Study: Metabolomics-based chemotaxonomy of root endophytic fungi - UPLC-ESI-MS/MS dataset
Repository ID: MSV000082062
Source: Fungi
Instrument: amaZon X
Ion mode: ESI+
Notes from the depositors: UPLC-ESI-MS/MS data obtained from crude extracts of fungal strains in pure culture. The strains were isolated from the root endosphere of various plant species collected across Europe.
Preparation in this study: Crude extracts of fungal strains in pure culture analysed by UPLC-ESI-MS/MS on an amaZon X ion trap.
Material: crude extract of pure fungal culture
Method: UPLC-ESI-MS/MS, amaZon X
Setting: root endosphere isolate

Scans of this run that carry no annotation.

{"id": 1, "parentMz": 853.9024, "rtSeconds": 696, "data": [[313.0979, 31], [339.0874, 30], [350.1468, 37], [395.1710, 36], [436.9282, 47], [475.0222, 50], [481.2336, 100], [498.0841, 45], [507.1798, 31], [553.0580, 62], [555.3030, 52], [569.4543, 62], [573.1469, 32], [597.1530, 33], [597.3985, 73], [599.3516, 41], [760.3574, 79], [763.3384, 36], [771.4625, 46], [773.2416, 41], [774.3344, 36], [790.1157, 38], [806.8779, 31], [809.2893, 62], [830.3971, 35], [834.4254, 52], [837.3333, 74], [852.2811, 40]]}

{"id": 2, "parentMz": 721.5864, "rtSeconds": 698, "data": [[286.9593, 21], [313.0565, 16], [318.9411, 22], [374.9987, 41], [393.0085, 100], [397.0539, 31], [406.4283, 24], [439.0556, 16], [547.4594, 35], [591.2593, 16], [592.3970, 14], [593.2102, 18], [628.2430, 14], [631.2721, 26], [646.3486, 13], [646.6822, 15], [647.1654, 17], [648.0250, 15], [666.0532, 21], [666.5547, 25], [675.3657, 14], [684.9373, 16], [685.3972, 22], [691.3030, 13], [702.2129, 35], [702.4891, 25], [702.6411, 14], [704.0843, 22]]}

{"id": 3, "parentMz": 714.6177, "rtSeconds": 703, "data": [[309.9098, 3], [313.0787, 1], [314.0897, 1], [353.1321, 2], [365.9441, 2], [383.9567, 1], [402.3581, 1], [433.0977, 45], [434.1058, 20], [435.1239, 3], [442.0844, 1], [566.2778, 1], [622.3512, 2], [623.3152, 2], [638.3784, 2], [639.2800, 1], [640.3870, 47], [641.3353, 25], [666.4266, 2], [666.9507, 1], [694.4005, 5], [695.0211, 1], [695.5604, 7], [696.3588, 100], [696.6884, 8], [697.3974, 29], [698.4075, 2]]}

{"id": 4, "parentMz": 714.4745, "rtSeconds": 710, "data": [[261.9283, 5], [283.9908, 5], [370.0853, 5], [384.9316, 6], [386.9906, 6], [404.9907, 5], [420.8038, 3], [433.1092, 100], [434.0711, 24], [438.1161, 5], [440.9589, 4], [530.0846, 4], [599.2404, 5], [603.4908, 4], [629.3034, 4], [633.3031, 6], [640.3041, 51], [640.6006, 5], [641.3359, 19], [642.4995, 11], [667.4276, 3], [695.5013, 12], [695.7704, 3], [696.3523, 61], [696.5266, 18], [697.0603, 15], [697.4763, 26], [705.1489, 5]]}

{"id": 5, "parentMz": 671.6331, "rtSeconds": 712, "data": [[282.1613, 17], [310.8691, 14], [328.8659, 25], [341.8972, 19], [353.1095, 41], [357.0844, 18], [393.1735, 100], [413.1470, 24], [456.0533, 15], [499.0534, 39], [539.3348, 24], [558.1157, 22], [589.3592, 15], [598.2410, 15], [601.4614, 40], [607.2720, 32], [613.2720, 23], [624.5846, 34], [625.2100, 16], [634.4817, 26], [636.2715, 22], [652.3931, 69], [652.8021, 14], [653.3356, 18], [653.5663, 64], [654.2540, 46], [654.9595, 18], [655.3568, 41]]}

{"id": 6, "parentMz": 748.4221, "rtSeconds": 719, "data": [[209.1192, 64], [314.9588, 25], [375.0216, 26], [430.1470, 64], [449.9905, 42], [453.4589, 27], [467.2003, 28], [467.9854, 35], [490.1422, 100], [516.3745, 83], [562.5219, 38], [573.4278, 25], [607.1467, 29], [640.8663, 89], [643.8707, 32], [646.1834, 55], [651.2098, 44], [659.2717, 32], [659.4933, 28], [664.5219, 25], [664.9299, 33], [666.9587, 27], [668.0225, 51], [686.5068, 62], [701.2760, 31], [719.5079, 46], [728.3439, 27], [729.3942, 45]]}

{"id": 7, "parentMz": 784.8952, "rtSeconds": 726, "data": [[282.2407, 45], [283.1672, 42], [359.7717, 42], [415.1375, 46], [436.1384, 66], [441.1780, 55], [466.8437, 64], [487.1159, 47], [514.3032, 71], [527.1476, 100], [570.7734, 95], [599.6615, 76], [682.8356, 41], [700.9600, 90], [703.2382, 80], [712.3163, 57], [729.5848, 47], [737.3315, 79], [739.5253, 57], [747.4059, 37], [747.7134, 59], [748.3079, 37], [760.8341, 67], [766.4367, 46], [766.9294, 41], [767.4587, 54], [768.1156, 57], [768.6402, 69]]}

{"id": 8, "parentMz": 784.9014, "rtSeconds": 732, "data": [[373.9905, 26], [446.0224, 24], [467.1166, 31], [502.1637, 29], [505.2094, 26], [526.2719, 35], [527.1810, 56], [528.2722, 23], [558.3040, 25], [595.4280, 33], [599.3975, 26], [614.4965, 29], [643.3660, 29], [644.3284, 38], [662.5533, 26], [671.2417, 22], [676.1480, 23], [700.8967, 26], [701.3521, 28], [703.1205, 26], [712.4905, 25], [722.4423, 100], [723.9311, 40], [753.2734, 37], [762.4030, 30], [766.9548, 27], [767.5027, 40], [768.1168, 23]]}

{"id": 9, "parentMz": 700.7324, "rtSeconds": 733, "data": [[282.1189, 4], [284.1351, 2], [299.9596, 1], [319.1472, 2], [397.1784, 3], [423.1781, 1], [424.1747, 2], [434.9278, 1], [508.8970, 2], [515.2535, 1], [521.1384, 1], [527.1407, 1], [528.2094, 1], [584.4597, 1], [634.3347, 1], [646.5522, 3], [656.1780, 2], [664.5543, 13], [664.7694, 5], [665.5028, 5], [669.9279, 1], [671.4282, 1], [681.4967, 4], [681.7523, 2], [682.5891, 100], [683.6170, 45], [684.2723, 4], [684.5939, 12]]}

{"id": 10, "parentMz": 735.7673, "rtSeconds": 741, "data": [[377.1252, 100], [382.9767, 58], [393.0272, 88], [405.0305, 94], [418.9284, 41], [437.0477, 58], [456.4019, 39], [457.1719, 45], [478.0628, 37], [479.0912, 51], [480.1794, 37], [549.8721, 58], [573.3683, 45], [589.3517, 38], [615.2713, 37], [615.5688, 67], [617.3831, 48], [634.0879, 93], [635.2276, 97], [637.1967, 48], [651.9933, 38], [653.2109, 52], [661.4044, 59], [689.5533, 75], [692.3967, 36], [693.5842, 44], [717.4664, 58], [718.2255, 39]]}

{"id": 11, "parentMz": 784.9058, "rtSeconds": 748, "data": [[232.8968, 17], [309.1469, 22], [372.1155, 26], [413.9279, 18], [439.1155, 22], [472.2368, 23], [484.0848, 23], [501.1518, 65], [501.3313, 40], [502.1173, 19], [503.1950, 17], [517.2079, 24], [527.1674, 61], [528.1337, 29], [529.2506, 100], [535.3346, 24], [553.9620, 24], [579.4297, 29], [597.1165, 17], [599.3517, 58], [701.3490, 43], [702.4019, 18], [713.5006, 17], [722.4871, 44], [740.5363, 24], [755.7752, 19], [765.2488, 34], [767.7100, 17]]}

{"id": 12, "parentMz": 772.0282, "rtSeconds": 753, "data": [[239.1196, 18], [265.1157, 22], [351.1784, 19], [393.0531, 16], [399.1465, 17], [477.0218, 21], [489.1653, 45], [491.2089, 15], [515.1844, 100], [516.1922, 14], [517.2273, 14], [560.3346, 16], [597.5530, 15], [599.2064, 16], [599.4852, 35], [600.3696, 17], [614.4424, 26], [632.4644, 18], [646.6154, 20], [673.4280, 29], [690.0219, 21], [691.2315, 20], [700.3660, 19], [708.3342, 16], [726.3363, 16], [727.8351, 25], [753.3629, 24], [754.4420, 17]]}
